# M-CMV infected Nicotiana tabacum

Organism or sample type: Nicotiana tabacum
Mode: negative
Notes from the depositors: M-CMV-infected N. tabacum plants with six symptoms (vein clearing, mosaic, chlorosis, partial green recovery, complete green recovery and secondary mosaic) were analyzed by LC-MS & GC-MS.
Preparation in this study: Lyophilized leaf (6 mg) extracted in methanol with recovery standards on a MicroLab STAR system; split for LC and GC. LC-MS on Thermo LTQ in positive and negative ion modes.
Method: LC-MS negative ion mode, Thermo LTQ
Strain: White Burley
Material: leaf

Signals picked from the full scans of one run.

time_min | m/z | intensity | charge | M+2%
6.32 | 313.0 | 1.2e3 | - | -
6.32 | 417.8 | 1.1e3 | - | -
6.32 | 308.5 | 7.7e2 | - | -
6.33 | 250.7 | 4.3e3 | - | -
6.33 | 280.6 | 2.3e3 | - | -
6.33 | 440.6 | 1.9e3 | 1 | -
6.33 | 484.6 | 1.2e3 | - | -
6.33 | 206.2 | 1.0e3 | - | -
6.33 | 384.8 | 9.7e2 | - | -
6.33 | 403.1 | 8.9e2 | - | -
6.33 | 160.2 | 2.0e3 | - | -
6.33 | 364.9 | 9.6e2 | 1 | -
6.34 | 350.6 | 1.2e3 | - | -
6.34 | 293.1 | 1.1e3 | - | -
6.34 | 203.0 | 9.2e2 | - | -
6.34 | 236.4 | 8.3e2 | - | -
6.34 | 272.3 | 8.0e2 | - | -
6.35 | 146.0 | 4.6e3 | - | -
6.35 | 264.3 | 1.3e3 | - | -
6.35 | 378.8 | 1.1e3 | - | -
6.35 | 434.7 | 9.8e2 | - | -
6.36 | 258.5 | 9.8e2 | 1 | -
6.36 | 334.1 | 9.6e2 | - | -
6.36 | 212.1 | 8.7e2 | - | -
6.36 | 430.2 | 8.2e2 | - | -
6.36 | 110.1 | 7.6e2 | - | -
6.36 | 208.1 | 7.1e2 | - | -
6.36 | 404.9 | 7.0e2 | - | -
6.37 | 312.2 | 7.6e2 | - | -
6.37 | 325.1 | 7.4e2 | - | -
6.38 | 444.9 | 7.1e2 | - | -
6.38 | 278.6 | 7.0e2 | - | -
6.40 | 200.1 | 1.1e3 | - | -
6.40 | 244.1 | 7.7e2 | - | -
6.41 | 314.8 | 1.0e3 | - | -
6.41 | 328.4 | 8.6e2 | - | -
6.41 | 220.3 | 8.3e2 | - | -
6.42 | 127.0 | 3.4e3 | - | -
6.42 | 206.4 | 1.4e3 | - | -
6.42 | 316.6 | 8.2e2 | - | -
6.42 | 414.8 | 7.2e2 | - | -
6.43 | 251.0 | 1.6e3 | - | -
6.45 | 88.2 | 4.2e3 | - | -
6.45 | 206.9 | 1.5e3 | - | -
6.45 | 228.3 | 1.5e3 | - | -
6.45 | 366.8 | 8.6e2 | - | -
6.46 | 258.9 | 8.0e2 | - | -
6.46 | 176.1 | 7.8e2 | - | -
6.46 | 327.2 | 7.3e2 | 1 | -
6.46 | 338.6 | 8.0e2 | - | -
6.50 | 111.3 | 4.2e3 | - | -
6.50 | 267.2 | 8.8e2 | - | -
6.50 | 258.6 | 8.6e2 | - | -
6.51 | 81.0 | 5.0e3 | - | -
6.51 | 278.5 | 7.8e2 | - | -
6.51 | 96.2 | 1.8e3 | - | -
6.51 | 192.2 | 1.2e3 | - | -
6.52 | 266.8 | 1.2e3 | - | -
6.54 | 206.2 | 8.8e2 | - | -
6.55 | 82.3 | 7.5e2 | - | -
6.56 | 236.1 | 9.4e2 | - | -
6.60 | 222.1 | 1.4e3 | - | -
6.61 | 111.1 | 1.9e3 | - | -
6.61 | 192.9 | 2.2e3 | - | -
6.61 | 236.7 | 2.0e3 | 1 | -
6.63 | 244.8 | 9.9e2 | - | -
6.70 | 96.3 | 3.5e3 | - | -
6.70 | 178.2 | 1.6e3 | - | -
6.77 | 253.3 | 1.3e3 | - | -
6.80 | 317.4 | 8.8e2 | - | -
6.86 | 222.1 | 1.0e3 | - | -
6.99 | 317.3 | 7.0e2 | - | -
7.04 | 252.6 | 8.1e2 | - | -
7.07 | 244.6 | 7.6e2 | - | -
7.17 | 253.3 | 1.0e3 | - | -
7.32 | 96.3 | 2.2e3 | - | -
7.32 | 278.8 | 8.4e2 | - | -
7.32 | 282.5 | 8.4e2 | - | -
7.33 | 222.1 | 9.6e2 | - | -
7.44 | 178.3 | 1.8e3 | - | -
